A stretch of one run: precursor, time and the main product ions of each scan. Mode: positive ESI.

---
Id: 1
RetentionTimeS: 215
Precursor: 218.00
mz: [99.0420, 99.9949, 111.0344, 121.1195, 136.0968, 145.0080, 155.0623, 156.1046, 157.9443, 160.9379, 162.2043, 171.1787, 171.9325, 172.9206, 173.9905, 175.1261, 176.8484, 183.0934, 185.2330, 189.1270, 190.9800, 198.9857, 199.9561, 201.1530, 209.0863]
intensity: [0.02, 0.05, 0.02, 0.02, 0.07, 0.02, 0.40, 0.10, 0.02, 0.06, 0.07, 0.04, 0.12, 0.14, 0.05, 0.03, 1.00, 0.08, 0.05, 0.03, 0.06, 0.19, 0.18, 0.42, 0.09]

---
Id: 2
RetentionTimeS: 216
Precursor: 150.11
mz: [87.8924, 103.9517, 104.9456, 105.9630, 108.9506, 110.0914, 121.9771, 123.0137, 131.8568, 133.0875, 139.9345]
intensity: [0.05, 0.05, 0.04, 0.20, 0.02, 0.04, 0.07, 0.05, 1.00, 0.48, 0.03]

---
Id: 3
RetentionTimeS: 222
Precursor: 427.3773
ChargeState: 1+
mz: [128.9562, 148.9710, 180.8160, 253.1108, 262.2580, 269.0163, 287.0796, 387.0674, 390.9124, 417.7845, 418.4622, 419.4955]
intensity: [0.17, 0.05, 0.02, 0.02, 0.03, 1.00, 0.50, 0.02, 0.03, 0.02, 0.09, 0.04]

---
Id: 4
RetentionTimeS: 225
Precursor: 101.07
mz: [58.9639, 72.0449, 72.9889, 73.9297, 82.9765, 83.9288, 85.9535]
intensity: [0.97, 0.24, 0.26, 0.46, 1.00, 0.27, 0.07]

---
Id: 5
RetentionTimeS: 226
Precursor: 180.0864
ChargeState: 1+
mz: [54.9122, 68.8780, 85.9726, 88.0430, 97.0323, 97.9956, 109.1179, 111.0816, 122.1012, 124.9746, 133.0365, 134.1759, 135.1667, 137.0678, 138.0010, 138.8387, 151.0321, 152.1045, 156.9207, 162.1091, 163.0193, 164.1282, 165.0856]
intensity: [0.06, 0.03, 0.13, 0.20, 0.04, 0.06, 0.06, 0.13, 0.13, 0.10, 0.08, 0.17, 0.02, 0.10, 0.12, 0.21, 0.06, 0.38, 0.04, 0.20, 1.00, 0.02, 0.14]

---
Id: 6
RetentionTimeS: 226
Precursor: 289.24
mz: [93.0000, 99.9167, 127.0103, 156.1566, 161.1239, 190.1233, 194.9458, 211.1527, 214.1151, 218.8886, 239.0000, 242.9059, 245.1921, 247.0354, 248.1230, 254.1110, 261.0289, 270.7443, 271.3242, 271.9483, 274.0833]
intensity: [0.03, 0.03, 0.13, 0.14, 0.12, 0.05, 0.22, 0.16, 0.16, 0.32, 0.04, 0.35, 0.11, 0.14, 0.11, 0.18, 0.16, 0.47, 1.00, 0.43, 0.02]

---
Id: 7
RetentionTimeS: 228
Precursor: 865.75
mz: [614.2845, 665.5372, 666.1667, 685.5268, 702.9056, 774.9523]
intensity: [0.71, 0.49, 0.19, 0.49, 1.00, 0.71]

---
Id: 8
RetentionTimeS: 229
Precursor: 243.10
mz: [80.9339, 98.9183, 117.0945, 126.9609, 149.1613, 183.0714, 196.8258, 198.1606, 199.9877, 202.0303, 207.0346, 225.0588, 226.1314]
intensity: [0.10, 0.04, 0.07, 0.86, 0.02, 0.03, 0.07, 1.00, 0.02, 0.06, 0.04, 0.31, 0.09]

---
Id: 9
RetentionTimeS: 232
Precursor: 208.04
mz: [107.9547, 119.0034, 119.9850, 122.9267, 128.9549, 130.9978, 144.0924, 149.0780, 151.0966, 152.0735, 153.1275, 162.0067, 163.1018, 164.8504, 165.9349, 166.8952, 168.2042, 173.1660, 173.8511, 177.2088, 178.0491, 179.1345, 180.0091, 180.7795, 185.0079, 187.1135, 190.0659, 190.9464]
intensity: [0.04, 0.02, 0.05, 0.04, 0.02, 0.02, 0.03, 0.12, 0.04, 0.09, 0.02, 0.04, 0.09, 0.13, 0.08, 1.00, 0.03, 0.05, 0.04, 0.03, 0.18, 0.08, 0.10, 0.07, 0.40, 0.03, 0.32, 0.30]

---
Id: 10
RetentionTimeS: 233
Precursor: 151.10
mz: [86.9886, 88.9125, 94.9627, 107.0565, 108.1296, 109.0942, 109.9364, 129.8561, 132.9400, 138.8856]
intensity: [0.04, 1.00, 0.03, 0.20, 0.02, 0.02, 0.44, 0.43, 0.45, 0.03]

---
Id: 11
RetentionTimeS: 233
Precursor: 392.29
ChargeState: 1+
mz: [148.9239, 149.9276, 166.9439, 167.9279, 260.8708, 261.8226, 278.8423, 280.0558, 335.8889, 375.1294]
intensity: [1.00, 0.58, 0.24, 0.10, 0.06, 0.05, 0.08, 0.34, 0.02, 0.05]

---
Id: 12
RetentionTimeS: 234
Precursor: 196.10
mz: [69.9924, 78.9978, 81.0909, 84.0213, 88.9432, 96.0878, 99.0058, 105.0037, 109.0409, 113.9382, 123.9238, 132.9689, 135.0303, 137.0988, 137.9775, 138.8881, 140.0305, 149.8414, 151.1040, 152.9864, 153.9402, 154.8943, 158.2029, 160.0851, 161.0246, 164.0760, 167.7971, 174.0816, 178.0891, 178.9852]
intensity: [0.04, 0.03, 0.03, 0.07, 0.06, 0.04, 0.03, 0.02, 0.02, 0.02, 0.02, 0.05, 0.06, 0.07, 0.04, 0.07, 0.05, 0.26, 0.18, 0.07, 0.12, 1.00, 0.02, 0.03, 0.73, 0.02, 0.16, 0.02, 0.31, 0.42]

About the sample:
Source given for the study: sea water
Acquired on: TSQ Vantage (Thermo Scientific)
Material: surface seawater
Method: reverse phase LC, TSQ Vantage SRM, ESI
Setting: coastal bay, surface water
Dataset: MetaboLights MTBLS293 - GNPS Metabolites from surface seawater collected in Narragansett Bay
